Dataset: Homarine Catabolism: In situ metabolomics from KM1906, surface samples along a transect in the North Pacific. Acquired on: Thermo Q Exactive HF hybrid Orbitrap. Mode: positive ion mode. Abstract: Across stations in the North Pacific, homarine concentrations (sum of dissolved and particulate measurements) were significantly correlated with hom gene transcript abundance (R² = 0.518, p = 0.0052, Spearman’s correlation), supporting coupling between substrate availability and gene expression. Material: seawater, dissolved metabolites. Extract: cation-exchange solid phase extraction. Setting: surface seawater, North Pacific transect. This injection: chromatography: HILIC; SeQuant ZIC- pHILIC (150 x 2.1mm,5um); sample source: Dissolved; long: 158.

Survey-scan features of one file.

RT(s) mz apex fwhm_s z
1036 304.900 4.1e4 179 -
1036 77.039 4.0e4 42 -
1036 356.881 2.1e4 52 -
1037 604.821 1.8e4 28 -
1037 520.356 1.5e4 53 -
1038 61.048 1.5e4 43 -
1039 232.114 1.9e4 35 -
1039 185.154 1.6e4 38 -
1039 212.212 1.5e4 38 -
1039 416.861 1.4e4 50 -
1040 142.948 5.2e4 47 -
1040 300.885 2.7e4 42 -
1040 383.877 1.8e4 43 -
1040 599.853 1.5e4 31 -
1041 101.035 1.9e4 52 -
1041 418.897 1.6e4 21 -
1041 329.280 1.5e4 9 -
1041 121.101 1.5e4 57 -
1041 93.041 1.4e4 22 -
1042 106.972 1.7e4 76 -
1042 280.163 1.6e4 12 -
1042 294.973 1.5e4 33 -
1042 289.248 1.5e4 61 -
1043 422.870 4.9e4 70 -
1044 416.373 1.8e4 52 -
1045 382.877 6.1e4 80 -
1045 318.939 5.0e4 63 -
1045 234.918 4.7e4 43 -
1045 344.892 2.7e4 79 -
1045 443.898 2.3e4 67 -
1045 186.944 2.2e4 37 -
1045 452.881 1.9e4 18 -
1045 426.884 1.7e4 20 -
1045 156.102 1.5e4 8 -
1046 218.936 4.6e4 46 -
1046 457.880 3.4e4 27 -
1046 340.268 2.2e4 48 -
1046 381.881 1.9e4 58 -
1046 591.923 1.7e4 34 -
1047 294.952 3.2e4 77 -
1047 93.070 1.6e4 32 -
1047 82.053 1.6e4 23 -
1047 480.860 1.4e4 21 -
1047 315.921 1.4e4 45 -
1048 129.957 1.5e4 19 -
1048 601.850 1.5e4 6 -
1048 460.854 1.4e4 10 -
1048 168.946 6.8e4 45 -
1048 136.076 1.7e4 26 -
1048 335.978 1.7e4 29 -
1049 136.950 3.5e4 44 -
1050 375.938 1.8e4 52 -
1050 581.842 1.7e4 15 -
1050 111.117 1.7e4 31 -
1051 240.918 2.5e4 38 -
1051 174.113 1.6e4 11 -
1051 124.041 1.5e4 14 -
1051 275.928 1.5e4 57 -
1052 186.953 2.0e4 58 -
1052 227.271 1.9e4 70 -
1052 208.935 1.8e4 41 -
1052 139.075 1.7e4 150 -
1053 144.928 7.0e4 53 -
1053 96.958 6.8e4 67 -
1053 402.885 3.6e4 45 -
1053 502.882 2.0e4 26 -
1053 67.042 1.9e4 78 -
1053 173.081 1.8e4 23 -
1053 89.060 1.6e4 105 -
1053 249.185 1.6e4 37 -
1053 243.937 1.6e4 54 -
1053 517.905 1.5e4 9 -
1054 203.956 5.1e4 57 -
1054 140.959 3.4e4 62 -
1054 220.925 3.3e4 46 -
1054 164.921 2.6e4 47 -
1057 202.922 7.6e4 47 -
1057 164.930 3.1e4 52 -
1057 73.077 1.7e4 83 -
1058 120.973 2.3e4 41 -
1058 421.873 1.7e4 30 -
1058 143.011 1.7e4 21 -
1059 268.893 3.2e4 25 -
1059 119.040 1.5e4 35 -
1059 170.118 1.4e4 6 -
1062 124.041 1.8e4 21 -
1062 73.065 1.6e4 124 -
1063 77.039 4.0e4 22 -
1063 153.077 1.8e4 181 -
1063 157.122 1.6e4 48 -
1063 522.817 1.6e4 19 -
1063 232.114 1.5e4 7 -
1063 209.154 2.2e4 39 -
1063 544.799 2.2e4 19 -
1063 179.064 1.6e4 48 -
1063 84.045 1.5e4 19 -
1064 584.791 2.5e4 23 -
1064 227.268 1.9e4 20 -
1064 216.160 1.6e4 7 -
1065 423.915 1.8e4 17 -
1065 108.045 1.6e4 4 -
1066 517.862 2.5e4 20 -
1066 100.040 1.9e4 313 -
1066 159.022 1.9e4 10 -
1066 129.091 1.9e4 129 -
1066 127.087 1.6e4 24 -
1067 547.845 4.7e4 10 -
1067 264.892 4.2e4 16 -
1067 569.827 3.3e4 14 -
1067 640.786 2.6e4 12 -
1067 369.861 2.3e4 18 -
1067 228.105 2.1e4 58 -
1067 366.911 2.0e4 19 -
1067 86.097 1.8e4 56 -
1067 195.088 1.7e4 102 -
1067 108.056 1.7e4 19 -
1067 337.890 1.7e4 16 -
1067 112.087 1.6e4 33 -
1067 304.175 1.6e4 11 -
1068 362.848 7.6e4 21 -
1068 285.964 7.2e4 18 -
1068 278.862 6.1e4 15 -
1068 568.733 5.3e4 15 -
1068 344.929 3.5e4 17 -
1068 602.747 3.2e4 11 -
1068 788.810 3.1e4 8 -
1068 363.844 3.0e4 19 -
1068 258.930 2.7e4 10 -
1068 759.713 2.5e4 12 -
1068 531.885 2.1e4 7 -
1068 302.991 2.0e4 15 -
1068 808.631 1.9e4 10 -
1068 403.874 1.9e4 15 -
1068 251.985 1.8e4 90 -
1068 166.050 1.7e4 36 -
1068 241.003 1.5e4 28 -
1069 793.766 5.7e4 8 -
1069 781.695 4.1e4 8 -
1069 542.890 4.0e4 10 -
1069 319.880 3.9e4 15 -
1069 535.781 2.9e4 9 -
1069 624.728 2.7e4 11 -
1069 439.884 2.2e4 19 -
1069 539.844 2.2e4 12 -
1069 286.874 1.7e4 16 -
1069 557.762 1.4e4 6 -
1070 776.739 7.7e4 9 -
1070 798.722 5.3e4 8 -
1070 771.784 4.3e4 8 -
1070 592.836 3.6e4 10 -
1070 581.760 3.2e4 11 -
1070 603.743 2.3e4 12 -
1070 590.715 2.3e4 12 -
1070 576.805 2.0e4 10 -
1070 579.781 1.9e4 10 -
1070 255.116 1.9e4 10 -
1070 213.279 1.7e4 125 -
1070 303.903 1.7e4 94 -
1070 211.062 1.7e4 19 -
1070 214.905 1.7e4 91 -
1071 502.787 7.7e4 11 -
1071 754.757 5.6e4 8 -
1071 597.791 3.9e4 12 -
1071 298.959 3.9e4 10 -
1071 562.719 2.3e4 12 -
1071 540.740 2.1e4 11 -
1071 786.650 1.9e4 11 -
1071 97.051 1.9e4 15 -
1071 185.154 1.8e4 28 -
1071 129.066 1.5e4 17 -
1071 552.806 1.5e4 6 -
1071 158.118 1.4e4 19 -
1072 382.889 5.9e4 20 -
1072 803.676 3.4e4 10 -
1072 521.819 3.0e4 11 -
1072 516.863 2.8e4 11 -
1072 520.355 2.6e4 22 -
1072 381.854 2.3e4 12 -
1072 352.937 2.2e4 16 -
1072 574.825 1.8e4 6 -
1072 213.077 1.5e4 21 -
1073 300.844 5.6e4 19 -
1073 662.768 1.9e4 20 -
1073 89.060 1.7e4 16 -
1073 100.051 1.6e4 19 -
1073 227.201 1.5e4 51 -
1073 123.081 1.5e4 21 -
1074 325.885 1.7e4 19 -
1074 93.070 1.7e4 35 -
1074 166.064 1.6e4 12 -
1075 77.039 4.7e4 13 -
1075 357.892 2.7e4 21 -
1075 124.097 1.6e4 84 -
1075 206.140 1.5e4 25 -
1075 341.862 5.0e4 17 -
1075 562.809 2.8e4 26 -
1075 384.829 2.7e4 22 -
1075 322.826 2.6e4 20 -
1075 480.818 2.2e4 24 -
1075 124.042 1.8e4 21 -
1075 216.159 1.7e4 88 -
1076 347.879 6.8e4 22 -
1076 416.373 1.7e4 22 -
1077 328.834 5.9e4 23 -
1078 151.097 1.7e4 37 -
1078 93.045 1.7e4 50 -
1078 215.164 1.6e4 39 -
1078 368.827 1.5e4 9 -
1080 174.113 1.6e4 51 -
1083 242.907 1.8e4 22 -
1084 362.929 2.3e4 46 -
1084 351.938 2.1e4 9 -
1084 582.839 1.9e4 97 -
1084 360.181 1.6e4 8 -
1085 474.894 6.5e4 158 -
1085 77.039 4.1e4 8 -
1085 357.973 1.8e4 44 -
1085 504.862 1.8e4 10 -
1085 578.868 1.8e4 66 -
1085 596.878 1.5e4 42 -
1087 440.906 2.2e4 18 -
1087 172.097 1.4e4 28 -
1089 335.978 1.5e4 40 -
1089 506.853 1.4e4 17 -
1089 476.891 1.4e4 31 -
1090 475.894 2.3e4 40 -
1090 384.403 1.5e4 17 -
1090 393.958 1.5e4 39 -
1090 315.920 1.6e4 20 -
1091 227.269 1.6e4 19 -
1091 93.041 1.5e4 62 -
1093 600.850 2.2e4 84 -
1093 100.051 1.7e4 7 -
1093 195.122 1.4e4 33 -
1095 522.872 2.2e4 50 -
1096 395.920 4.1e4 114 -
1096 390.964 3.2e4 56 -
1096 500.891 2.1e4 57 -
1096 300.928 2.1e4 81 -
1096 373.949 1.8e4 11 -
1096 255.116 1.5e4 18 -
1098 77.039 4.2e4 18 -
1098 420.832 2.0e4 13 -
1098 462.854 1.6e4 12 -
1099 214.984 2.0e4 86 -
1099 415.877 1.7e4 6 -
1099 182.165 1.4e4 26 -
1100 359.881 7.1e4 12 -
1100 469.938 4.0e4 77 -
1100 442.814 2.1e4 12 -
1100 423.869 1.6e4 16 -
1101 457.880 3.1e4 21 -
1101 297.960 1.6e4 16 -
1101 233.122 1.4e4 6 -
1102 386.818 6.0e4 14 -
1102 387.913 1.6e4 9 -
1102 202.144 1.5e4 47 -
1104 408.800 2.6e4 12 -
1104 456.883 1.9e4 42 -
1104 316.188 1.5e4 10 -
1104 125.108 1.5e4 37 -
1106 85.051 4.5e4 21 -
1106 123.055 3.1e4 20 -
1106 97.051 2.3e4 31 -
1106 70.041 2.1e4 23 -
1106 144.081 2.1e4 23 -
1106 108.045 1.9e4 23 -
1106 504.861 1.8e4 46 -
1106 444.895 1.8e4 50 -
1106 215.164 1.6e4 26 -
1106 170.118 1.6e4 41 -
1106 119.086 1.5e4 12 -
1107 136.062 2.1e4 32 -
1107 323.910 1.9e4 96 -
1107 113.046 1.8e4 16 -
1107 159.149 1.7e4 35 -
1107 212.165 1.7e4 55 -
1107 435.951 1.6e4 77 -
1107 166.050 1.6e4 7 -
1107 86.097 1.5e4 16 -
1108 416.373 1.5e4 14 -
1108 234.116 1.4e4 15 -
1109 213.077 2.1e4 24 -
1110 198.149 2.2e4 193 -
1110 227.265 1.8e4 11 -
1110 211.062 1.6e4 21 -
1110 212.212 1.6e4 35 -
1111 193.002 1.9e4 91 -
1112 367.094 1.7e4 38 -
1112 373.948 1.6e4 45 -
1112 477.869 1.5e4 14 -
1112 230.175 1.5e4 24 -
1112 89.060 1.4e4 26 -
1113 125.090 2.0e4 32 -
1113 72.045 1.7e4 75 -
1113 518.902 1.5e4 59 -
1114 151.097 1.8e4 45 -
1114 197.154 1.5e4 46 -
1115 229.199 1.6e4 44 -
1116 100.051 1.6e4 65 -
1116 179.064 1.6e4 77 -
1116 104.107 1.6e4 43 -
1117 506.853 1.8e4 53 -
1119 421.873 1.8e4 33 -
1119 128.071 1.6e4 17 -
1119 103.087 2.3e4 59 -
1119 129.091 2.0e4 25 -
1119 381.880 2.0e4 54 -
1119 211.170 1.8e4 18 -
1119 170.154 1.8e4 168 -
1120 266.915 1.7e4 46 -
1120 328.834 1.6e4 34 -
1120 423.869 1.5e4 27 -
1120 375.116 1.4e4 8 -
1121 175.119 2.7e4 36 -
1121 112.087 2.0e4 41 -
1121 340.866 1.9e4 53 -
1121 182.165 1.6e4 18 -
1124 153.128 1.6e4 4 -
1125 227.261 1.5e4 8 -
1126 207.018 1.8e4 87 -
1127 552.871 2.3e4 61 -
1127 261.121 1.9e4 34 -
1127 412.889 1.4e4 10 -
1128 124.041 1.7e4 9 -
1128 393.958 1.6e4 12 -
1129 63.064 1.7e4 28 -
1131 124.041 2.3e4 41 -
1131 174.113 1.7e4 27 -
1131 476.891 1.6e4 13 -
1132 357.973 1.8e4 10 -
1134 447.347 1.5e4 13 -
1134 149.082 1.5e4 8 -
1134 266.915 2.2e4 33 -
1134 121.101 1.6e4 118 -
1134 347.879 1.5e4 13 -
1134 156.102 1.4e4 15 -
1135 89.060 1.5e4 23 -
1136 141.051 4.8e4 69 -
1136 125.107 1.5e4 4 -
1136 179.010 1.4e4 74 -
1137 404.859 2.5e4 17 -
1140 367.094 1.7e4 12 -
1140 274.937 1.5e4 17 -
1142 473.897 2.1e4 112 -
1143 261.121 1.6e4 7 -
1144 136.076 1.6e4 47 -
1144 157.086 1.5e4 14 -
1145 213.077 1.9e4 16 -
1145 86.097 1.8e4 27 -
1145 106.066 1.7e4 17 -
1145 143.011 1.5e4 31 -
1145 215.164 1.5e4 90 -
1146 85.051 5.0e4 12 -
1146 69.045 3.2e4 13 -
1146 70.041 2.2e4 22 -
1146 227.262 2.1e4 47 -
1146 159.022 2.1e4 15 -
1146 340.268 1.8e4 14 -
1146 213.278 1.7e4 33 -
1146 135.067 1.7e4 75 -
1147 107.061 2.5e4 13 -
1147 101.079 2.1e4 22 -
1147 102.034 1.7e4 6 -
1147 211.062 1.4e4 18 -
1148 144.081 1.9e4 26 -
1148 249.185 1.7e4 81 -
1149 97.051 2.1e4 22 -
1149 416.862 1.7e4 36 -
1149 229.199 1.6e4 37 -
1149 353.906 1.5e4 14 -
1149 227.201 1.5e4 13 -
1150 124.042 2.0e4 35 -
1150 420.332 1.7e4 37 -
1151 110.060 1.7e4 97 -
1152 214.905 1.6e4 25 -
1152 150.091 1.5e4 40 -
1153 335.978 1.6e4 101 -
1153 108.045 1.6e4 17 -
1153 328.834 1.5e4 9 -
1154 136.062 1.9e4 91 -
1154 89.060 1.6e4 11 -
1154 438.843 1.6e4 22 -
1156 109.065 1.9e4 181 -
1156 166.050 1.8e4 22 -
1156 476.891 1.5e4 6 -
1158 140.107 1.5e4 22 -
1159 138.091 1.5e4 12 -
1159 218.895 1.4e4 37 -
1161 130.958 1.6e4 18 -
1162 398.913 2.8e4 8 -
1162 156.991 2.3e4 179 -
1162 340.882 1.8e4 15 -
1162 380.858 1.5e4 10 -
1162 537.166 1.5e4 44 -
1163 195.088 1.4e4 7 -
1164 72.045 1.7e4 19 -
1164 256.984 1.6e4 12 -
1164 182.165 2.0e4 29 -
1164 111.039 1.5e4 32 -
